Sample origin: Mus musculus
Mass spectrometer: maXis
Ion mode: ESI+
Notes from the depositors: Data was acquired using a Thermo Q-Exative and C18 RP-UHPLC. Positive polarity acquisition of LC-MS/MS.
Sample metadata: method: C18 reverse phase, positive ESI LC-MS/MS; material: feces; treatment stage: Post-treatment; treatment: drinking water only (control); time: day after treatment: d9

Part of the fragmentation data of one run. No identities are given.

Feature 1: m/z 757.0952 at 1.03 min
{"peaks": {"136.072": 35, "137.089": 9, "144.065": 10, "186.074": 13, "205.101": 8, "227.105": 8, "255.106": 7, "261.146": 7, "283.126": 7, "317.139": 10, "320.170": 7, "413.985": 9, "433.040": 8, "436.148": 8, "441.988": 7, "447.661": 9, "491.851": 9, "508.083": 8, "521.434": 8, "566.538": 8, "597.250": 7, "622.045": 13, "632.932": 7, "636.964": 7, "644.008": 100, "645.011": 37, "656.503": 7, "674.214": 8}}

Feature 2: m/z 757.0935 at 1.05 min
{"peaks": {"82.066": 10, "136.071": 18, "138.055": 16, "212.052": 11, "219.039": 12, "225.070": 11, "252.121": 13, "276.104": 11, "302.079": 10, "331.068": 11, "339.110": 10, "366.908": 11, "423.164": 13, "431.977": 11, "467.480": 11, "497.537": 12, "521.779": 10, "523.574": 14, "530.639": 12, "543.089": 11, "554.382": 10, "561.990": 11, "606.198": 14, "622.031": 21, "644.007": 100, "644.996": 20, "645.031": 12, "701.881": 11}}

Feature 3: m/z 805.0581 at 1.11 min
{"peaks": {"181.085": 17, "183.100": 30, "184.038": 23, "184.103": 12, "284.118": 10, "337.165": 10, "387.070": 12, "405.134": 14, "455.073": 11, "543.464": 13, "549.096": 10, "560.474": 11, "563.952": 11, "573.362": 13, "580.439": 12, "591.105": 12, "597.575": 11, "601.425": 14, "603.167": 11, "616.786": 12, "641.497": 11, "644.012": 100, "645.018": 28, "646.009": 12, "671.167": 11, "689.099": 11, "710.836": 13, "767.853": 11}}

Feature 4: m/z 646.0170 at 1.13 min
{"peaks": {"84.079": 9, "130.090": 8, "132.055": 8, "156.088": 12, "182.052": 8, "196.106": 8, "208.107": 9, "241.089": 8, "243.031": 9, "262.149": 8, "285.157": 8, "288.078": 8, "295.225": 9, "424.412": 8, "440.893": 8, "452.253": 11, "465.539": 8, "474.993": 9, "480.533": 12, "484.441": 9, "488.800": 10, "492.874": 9, "498.770": 10, "503.055": 9, "524.220": 8, "601.601": 9, "644.007": 100, "644.174": 8}}

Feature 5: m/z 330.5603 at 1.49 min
{"peaks": {"56.070": 4, "110.068": 5, "138.052": 5, "144.046": 10, "157.098": 4, "162.055": 100, "163.058": 16, "164.073": 4, "178.014": 4, "184.006": 5, "191.119": 4, "200.005": 8, "202.019": 18, "208.061": 16, "209.064": 4, "218.014": 10, "220.027": 15, "221.028": 6, "236.026": 16, "238.039": 11, "246.007": 18, "247.008": 5, "254.032": 10, "255.036": 4, "256.045": 5, "264.018": 27, "282.028": 33, "300.043": 9}}

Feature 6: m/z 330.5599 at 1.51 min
{"peaks": {"116.047": 7, "144.044": 14, "162.054": 100, "163.059": 16, "164.071": 15, "174.026": 7, "184.006": 7, "190.031": 6, "200.002": 14, "202.017": 16, "206.010": 10, "208.061": 34, "209.066": 7, "218.014": 17, "220.029": 19, "229.150": 6, "236.024": 24, "238.040": 16, "246.007": 45, "247.013": 7, "252.026": 7, "254.034": 16, "256.045": 14, "264.019": 42, "282.027": 60, "282.178": 8, "283.032": 8, "300.040": 24}}

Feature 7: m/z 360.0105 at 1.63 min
{"peaks": {"86.100": 10, "109.064": 10, "133.951": 11, "139.093": 12, "140.066": 14, "144.066": 17, "149.156": 10, "151.048": 11, "156.101": 10, "157.133": 10, "164.106": 21, "166.127": 10, "170.084": 19, "182.121": 14, "185.081": 13, "200.130": 100, "226.164": 13, "228.092": 10, "275.085": 11, "289.853": 10, "296.747": 13, "299.228": 11, "307.165": 12, "312.884": 10, "316.856": 10, "317.223": 14, "320.900": 10, "338.906": 11}}

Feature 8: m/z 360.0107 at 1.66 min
{"peaks": {"81.032": 20, "84.044": 15, "84.082": 13, "86.116": 16, "110.059": 15, "118.985": 13, "122.060": 16, "128.110": 20, "135.011": 15, "144.106": 14, "167.077": 14, "186.112": 30, "197.124": 22, "200.128": 100, "201.131": 27, "205.062": 14, "246.002": 15, "248.097": 14, "257.950": 14, "267.949": 13, "269.800": 13, "291.925": 15, "299.087": 17, "303.847": 13, "306.090": 15, "307.155": 37, "316.879": 13, "328.011": 14}}

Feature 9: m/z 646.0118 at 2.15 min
{"peaks": {"84.095": 17, "128.053": 13, "144.988": 14, "200.141": 12, "201.124": 12, "227.177": 12, "284.024": 13, "300.126": 13, "308.071": 12, "313.074": 12, "349.144": 23, "353.178": 13, "370.898": 12, "387.211": 12, "396.126": 12, "402.198": 12, "407.169": 12, "435.953": 13, "439.005": 13, "482.147": 13, "484.297": 12, "488.842": 13, "507.071": 14, "545.928": 13, "571.151": 14, "579.773": 14, "643.271": 12, "644.011": 100}}

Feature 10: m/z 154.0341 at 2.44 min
{"peaks": {"45.072": 4, "69.917": 4, "72.937": 4, "80.047": 3, "89.037": 5, "101.033": 4, "116.050": 4, "116.142": 5, "117.059": 20, "118.067": 20, "119.048": 5, "119.076": 3, "120.024": 5, "120.943": 3, "128.049": 100, "129.053": 10, "130.047": 5, "130.067": 9, "131.031": 5, "131.975": 4, "132.047": 4, "134.945": 4, "136.929": 5, "140.040": 7, "143.055": 4, "145.053": 9, "146.060": 85, "147.071": 4}}

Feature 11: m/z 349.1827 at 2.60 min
{"peaks": {"83.050": 17, "107.054": 15, "107.088": 16, "108.084": 17, "118.087": 21, "120.085": 21, "128.053": 15, "139.074": 15, "147.012": 17, "148.056": 14, "156.101": 19, "161.035": 18, "162.104": 16, "163.045": 15, "175.001": 16, "180.076": 20, "181.056": 22, "181.104": 16, "195.030": 17, "199.082": 15, "203.000": 15, "215.084": 14, "223.004": 20, "255.062": 14, "260.064": 15, "262.049": 20, "292.111": 15, "349.182": 100}}

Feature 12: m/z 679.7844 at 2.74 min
{"peaks": {"101.077": 14, "112.050": 14, "147.080": 14, "150.077": 100, "161.090": 13, "167.072": 15, "189.123": 13, "211.141": 13, "220.058": 13, "251.077": 19, "273.145": 13, "273.184": 15, "311.144": 14, "314.211": 14, "323.161": 21, "340.103": 14, "347.178": 14, "349.118": 17, "362.082": 27, "391.168": 13, "404.154": 14, "434.671": 13, "444.097": 13, "450.205": 13, "457.221": 14, "474.555": 14, "558.213": 13, "678.264": 19}}

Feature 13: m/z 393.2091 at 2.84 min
{"peaks": {"96.082": 7, "102.070": 8, "106.074": 8, "120.081": 15, "129.099": 10, "130.066": 9, "130.085": 8, "136.080": 8, "146.009": 8, "152.046": 9, "158.064": 11, "162.052": 9, "166.064": 9, "167.069": 9, "168.066": 9, "169.135": 10, "170.065": 8, "174.089": 7, "215.141": 7, "221.063": 7, "223.027": 8, "224.120": 9, "244.103": 10, "267.089": 8, "328.988": 7, "337.076": 7, "377.102": 7, "393.209": 100}}

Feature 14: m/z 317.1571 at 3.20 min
{"peaks": {"105.069": 13, "117.074": 9, "120.079": 15, "128.060": 10, "133.046": 9, "157.078": 10, "161.059": 9, "168.106": 8, "188.067": 9, "192.070": 14, "193.014": 10, "200.083": 10, "201.105": 11, "202.102": 13, "221.088": 9, "233.010": 14, "238.014": 8, "245.135": 100, "246.143": 9, "248.144": 8, "254.086": 21, "256.076": 12, "259.147": 15, "269.040": 14, "273.104": 13, "275.015": 11, "287.045": 9, "317.158": 93}}

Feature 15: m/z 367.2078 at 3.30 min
{"peaks": {"86.099": 14, "105.068": 9, "116.067": 8, "120.080": 19, "121.037": 11, "134.062": 10, "137.046": 15, "139.047": 11, "144.083": 9, "147.046": 10, "159.087": 9, "162.096": 9, "169.101": 10, "171.112": 10, "175.114": 10, "182.122": 10, "192.090": 11, "205.050": 8, "207.113": 17, "210.129": 12, "211.080": 10, "251.143": 10, "295.112": 10, "296.195": 8, "331.164": 10, "332.215": 12, "365.195": 20, "367.209": 100}}

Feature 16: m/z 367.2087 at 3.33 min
{"peaks": {"94.066": 20, "97.031": 21, "103.059": 23, "120.080": 41, "129.101": 30, "130.062": 21, "137.050": 45, "139.049": 31, "141.051": 20, "156.071": 22, "172.065": 20, "173.131": 43, "175.122": 33, "187.108": 24, "191.033": 24, "205.151": 24, "207.108": 28, "211.112": 24, "231.116": 32, "248.102": 30, "253.084": 27, "271.098": 33, "273.144": 22, "314.215": 30, "339.117": 26, "347.179": 26, "365.185": 47, "367.209": 100}}

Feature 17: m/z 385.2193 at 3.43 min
{"peaks": {"79.054": 22, "81.071": 14, "116.070": 27, "119.085": 14, "120.083": 35, "130.072": 15, "137.097": 18, "139.098": 13, "147.114": 14, "155.117": 22, "157.099": 22, "159.080": 14, "166.127": 14, "167.115": 13, "168.083": 16, "185.077": 15, "190.050": 40, "195.114": 15, "225.132": 14, "229.192": 15, "295.139": 16, "297.107": 15, "310.084": 13, "323.086": 14, "370.201": 15, "372.194": 14, "383.204": 40, "385.217": 100}}

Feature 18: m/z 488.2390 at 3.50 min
{"peaks": {"86.096": 3, "102.055": 3, "108.045": 13, "109.053": 3, "120.080": 5, "122.061": 20, "123.062": 3, "124.038": 3, "126.056": 13, "130.084": 2, "138.055": 28, "139.059": 4, "141.104": 3, "148.039": 5, "166.050": 100, "166.084": 3, "167.054": 12, "170.117": 11, "225.117": 2, "231.148": 3, "233.144": 2, "251.137": 2, "295.163": 10, "296.168": 3, "297.160": 3, "314.150": 2, "341.169": 3, "488.237": 24}}

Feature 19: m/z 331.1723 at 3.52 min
{"peaks": {"106.076": 3, "108.055": 3, "109.101": 3, "116.106": 7, "118.018": 3, "131.017": 3, "137.068": 4, "143.091": 3, "144.079": 4, "149.101": 4, "152.951": 4, "158.032": 3, "172.075": 4, "185.113": 4, "189.044": 3, "197.132": 4, "201.107": 3, "219.078": 3, "224.084": 3, "247.077": 3, "259.152": 100, "260.154": 12, "263.061": 3, "287.091": 4, "293.087": 4, "295.167": 3, "329.209": 3, "331.173": 55}}

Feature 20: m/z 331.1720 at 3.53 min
{"peaks": {"85.046": 2, "90.034": 2, "107.048": 3, "110.078": 3, "120.080": 3, "127.014": 2, "159.121": 2, "169.056": 2, "170.068": 2, "192.882": 2, "201.108": 4, "211.081": 2, "213.125": 3, "224.156": 2, "247.074": 4, "256.155": 2, "259.152": 100, "260.154": 7, "265.073": 2, "270.120": 2, "284.154": 2, "294.242": 2, "329.187": 2, "331.173": 58}}

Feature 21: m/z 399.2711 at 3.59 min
{"peaks": {"101.057": 13, "115.086": 12, "115.960": 11, "116.069": 12, "120.081": 11, "130.086": 13, "148.077": 12, "178.088": 15, "184.134": 12, "193.053": 12, "203.076": 12, "211.090": 12, "223.107": 16, "226.052": 14, "227.175": 13, "229.159": 11, "233.156": 14, "238.042": 11, "241.078": 16, "245.065": 16, "249.127": 13, "263.076": 11, "295.113": 14, "310.091": 12, "343.085": 13, "381.178": 12, "397.254": 26, "399.271": 100}}

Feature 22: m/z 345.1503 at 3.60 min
{"peaks": {"81.066": 5, "97.027": 8, "98.060": 6, "110.076": 5, "124.071": 9, "132.038": 5, "147.044": 6, "147.145": 5, "150.143": 5, "153.056": 6, "158.099": 8, "159.091": 7, "171.079": 5, "184.134": 6, "188.064": 7, "205.124": 6, "215.130": 7, "221.097": 6, "255.170": 7, "258.045": 5, "263.080": 8, "268.072": 5, "271.056": 5, "273.131": 100, "274.133": 12, "287.147": 14, "328.169": 8, "345.153": 82}}

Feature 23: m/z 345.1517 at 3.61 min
{"peaks": {"91.059": 7, "93.068": 7, "103.053": 6, "105.069": 16, "109.030": 6, "120.080": 12, "130.075": 6, "136.117": 7, "137.057": 8, "140.104": 9, "142.084": 8, "145.103": 6, "149.095": 10, "157.088": 7, "174.099": 7, "197.133": 7, "215.127": 8, "223.108": 6, "226.899": 6, "251.071": 6, "258.074": 6, "273.130": 100, "274.133": 15, "275.144": 8, "281.091": 6, "287.147": 9, "299.096": 7, "345.151": 72}}

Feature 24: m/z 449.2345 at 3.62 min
{"peaks": {"101.037": 5, "108.053": 4, "121.071": 4, "143.117": 5, "151.109": 8, "154.049": 4, "171.111": 5, "243.051": 5, "244.164": 6, "250.101": 4, "261.183": 5, "263.134": 4, "306.177": 6, "314.141": 5, "319.173": 4, "327.112": 6, "330.247": 5, "351.208": 5, "369.180": 5, "377.214": 100, "378.099": 5, "378.217": 17, "379.218": 4, "380.232": 4, "391.229": 7, "421.191": 4, "447.275": 6, "449.234": 93}}

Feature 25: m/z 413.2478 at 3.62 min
{"peaks": {"107.050": 17, "119.046": 14, "120.083": 23, "121.102": 14, "123.085": 15, "130.067": 15, "131.084": 13, "137.059": 18, "145.064": 15, "152.072": 13, "188.039": 14, "210.113": 13, "220.135": 30, "225.165": 21, "250.098": 15, "250.147": 30, "253.160": 15, "264.168": 13, "267.171": 17, "271.167": 36, "342.241": 15, "360.254": 17, "377.279": 25, "378.267": 15, "393.222": 14, "395.289": 39, "411.234": 41, "413.251": 100}}

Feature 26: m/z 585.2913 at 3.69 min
{"peaks": {"86.099": 4, "108.044": 5, "109.054": 4, "116.070": 3, "120.081": 14, "122.061": 8, "126.055": 6, "138.055": 13, "148.037": 3, "166.050": 100, "167.051": 9, "181.097": 8, "251.139": 5, "261.157": 3, "263.137": 5, "273.128": 4, "277.152": 5, "279.132": 4, "295.165": 18, "296.170": 5, "323.160": 5, "324.164": 3, "337.107": 5, "353.094": 3, "541.265": 7, "542.267": 3, "582.366": 3, "585.291": 28}}

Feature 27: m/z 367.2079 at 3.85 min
{"peaks": {"105.070": 9, "106.072": 9, "106.088": 11, "107.053": 10, "112.109": 13, "121.027": 9, "121.098": 9, "125.085": 13, "145.062": 11, "148.109": 9, "153.040": 16, "163.111": 9, "177.058": 13, "200.143": 9, "211.145": 12, "236.124": 9, "238.034": 12, "251.112": 9, "264.064": 15, "267.165": 11, "289.191": 10, "323.095": 11, "327.171": 10, "347.179": 10, "348.884": 9, "354.056": 9, "365.194": 31, "367.208": 100}}

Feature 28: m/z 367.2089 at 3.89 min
{"peaks": {"97.992": 12, "120.081": 14, "121.066": 16, "124.040": 12, "146.095": 12, "147.128": 11, "148.108": 15, "150.098": 12, "159.080": 11, "159.118": 13, "162.017": 23, "178.049": 16, "184.076": 14, "192.100": 15, "211.132": 16, "229.078": 13, "267.100": 14, "278.101": 14, "281.135": 12, "301.157": 11, "321.159": 11, "341.234": 15, "347.215": 16, "349.176": 14, "350.232": 12, "365.142": 12, "365.189": 21, "367.209": 100}}

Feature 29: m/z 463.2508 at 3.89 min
{"peaks": {"110.073": 8, "111.074": 3, "116.074": 3, "120.082": 4, "121.100": 3, "122.033": 3, "126.088": 3, "133.033": 6, "142.126": 3, "147.092": 3, "156.076": 6, "168.073": 3, "171.062": 3, "185.137": 3, "194.156": 3, "217.125": 3, "249.108": 3, "251.181": 3, "326.123": 3, "333.193": 3, "391.230": 100, "392.232": 18, "393.238": 5, "402.271": 3, "405.250": 3, "425.212": 3, "461.299": 7, "463.251": 90}}

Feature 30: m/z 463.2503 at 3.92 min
{"peaks": {"95.061": 5, "104.052": 4, "109.104": 4, "110.069": 4, "120.082": 5, "132.079": 4, "135.121": 4, "137.057": 7, "150.057": 5, "151.083": 5, "156.078": 5, "157.104": 4, "188.066": 4, "192.103": 6, "227.118": 4, "277.181": 4, "319.228": 5, "333.189": 4, "342.157": 4, "343.057": 4, "391.229": 100, "391.300": 4, "392.233": 14, "406.236": 4, "450.178": 9, "451.181": 4, "461.289": 5, "463.250": 75}}
